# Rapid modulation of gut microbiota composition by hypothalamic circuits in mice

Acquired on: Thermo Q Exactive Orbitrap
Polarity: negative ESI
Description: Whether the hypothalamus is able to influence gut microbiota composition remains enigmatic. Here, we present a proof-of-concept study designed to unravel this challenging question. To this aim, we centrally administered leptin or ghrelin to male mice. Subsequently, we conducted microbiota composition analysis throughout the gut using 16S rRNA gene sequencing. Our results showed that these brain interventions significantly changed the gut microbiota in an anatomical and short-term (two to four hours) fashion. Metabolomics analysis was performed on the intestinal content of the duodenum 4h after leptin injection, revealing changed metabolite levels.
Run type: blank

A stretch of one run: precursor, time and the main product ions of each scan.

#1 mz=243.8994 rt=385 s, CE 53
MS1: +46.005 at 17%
61.0432 7
61.9883 100
91.9892 9
123.9877 7
126.1073 6
182.1572 6
190.1920 6

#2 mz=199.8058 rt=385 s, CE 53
52.0150 66
56.0531 56
58.9590 55
61.9884 100
73.9239 65
84.9379 55
91.9902 90

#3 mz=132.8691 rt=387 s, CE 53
58.0012 5
68.9959 57
71.0142 18
115.0051 24
118.1318 6
132.8694 100

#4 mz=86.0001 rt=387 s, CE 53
51.0091 5
52.6906 5
56.4187 6
64.4012 6
86.0001 100

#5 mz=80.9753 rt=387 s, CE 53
63.1513 100
66.6468 83

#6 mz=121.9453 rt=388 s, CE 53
58.8853 3
60.2051 3
61.9884 100

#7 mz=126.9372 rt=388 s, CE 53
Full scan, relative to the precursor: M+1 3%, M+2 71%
50.6523 10
54.2144 12
57.7784 9
59.1790 10
60.4914 8
82.9466 100

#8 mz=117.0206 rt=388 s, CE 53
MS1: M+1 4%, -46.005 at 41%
73.0297 100
96.0542 14
97.9427 15
99.9269 66
117.0206 31

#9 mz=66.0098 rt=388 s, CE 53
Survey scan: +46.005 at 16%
60.1403 1
62.7495 1
66.0098 100

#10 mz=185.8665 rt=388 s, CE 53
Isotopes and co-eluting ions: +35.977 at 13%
61.9885 100
73.0139 19
106.9000 24
139.8745 39
157.8846 53
159.8407 21

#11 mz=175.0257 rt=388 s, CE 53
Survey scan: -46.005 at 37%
61.9884 32
87.0094 100
91.9890 35
115.0050 39

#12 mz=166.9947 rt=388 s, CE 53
60.4207 21
68.9958 100
82.3731 18
91.9933 21
108.3380 24
113.0932 22
148.4029 20
151.3417 25
159.4068 21

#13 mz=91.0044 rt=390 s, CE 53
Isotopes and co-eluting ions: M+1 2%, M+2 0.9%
63.6826 87
76.1606 95
78.8858 100
85.7260 78

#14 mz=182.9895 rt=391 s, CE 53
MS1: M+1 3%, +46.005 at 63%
68.9958 100
112.9871 28

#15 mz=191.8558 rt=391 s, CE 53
61.9884 100
63.9927 10
91.9919 19
132.9434 12
145.8634 28
163.8743 23

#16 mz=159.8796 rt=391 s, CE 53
61.9884 100
125.9981 22
141.8686 25
159.8805 27

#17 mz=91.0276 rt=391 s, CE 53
52.4409 93
55.2728 92
74.9269 100

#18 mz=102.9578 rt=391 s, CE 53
59.0138 43
61.9884 100
69.9529 27
91.9901 38

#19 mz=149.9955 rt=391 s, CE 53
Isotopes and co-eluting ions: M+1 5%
54.3179 79
55.0265 72
59.2703 80
80.9072 89
101.2231 100

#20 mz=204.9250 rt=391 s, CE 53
61.9884 100
82.9500 8
91.9897 13
172.1845 9

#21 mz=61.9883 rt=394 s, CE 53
61.9883 100

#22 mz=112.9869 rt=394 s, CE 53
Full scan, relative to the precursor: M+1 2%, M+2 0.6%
68.9958 100
112.9871 4

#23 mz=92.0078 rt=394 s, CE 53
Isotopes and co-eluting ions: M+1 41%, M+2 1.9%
53.6052 100
56.1426 84
65.5691 88
66.4444 87

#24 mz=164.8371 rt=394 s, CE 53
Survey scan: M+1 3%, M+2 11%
54.0001 11
61.0455 13
61.9884 34
121.9387 13
164.8376 100

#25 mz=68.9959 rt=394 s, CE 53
59.5476 100

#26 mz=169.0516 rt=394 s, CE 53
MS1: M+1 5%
61.9883 59
72.9295 48
79.9574 51
83.0142 100
91.9894 70
103.0105 60
106.0941 46

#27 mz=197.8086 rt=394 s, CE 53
61.9883 83
91.9915 34
127.8347 17
160.8435 35
162.8403 100
197.8089 30

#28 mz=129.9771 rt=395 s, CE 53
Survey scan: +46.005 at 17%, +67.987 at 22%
50.1666 8
53.4963 7
61.9884 100
97.9926 9
98.0277 10
102.7590 9

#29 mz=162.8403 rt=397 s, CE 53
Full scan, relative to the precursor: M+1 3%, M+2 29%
61.9883 100
91.9918 4
101.9495 3
121.0053 3
128.0422 3
162.8405 66

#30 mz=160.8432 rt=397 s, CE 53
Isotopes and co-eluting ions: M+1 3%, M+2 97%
54.7368 2
55.2474 3
73.7744 3
91.9915 7
105.1971 3
160.8433 100
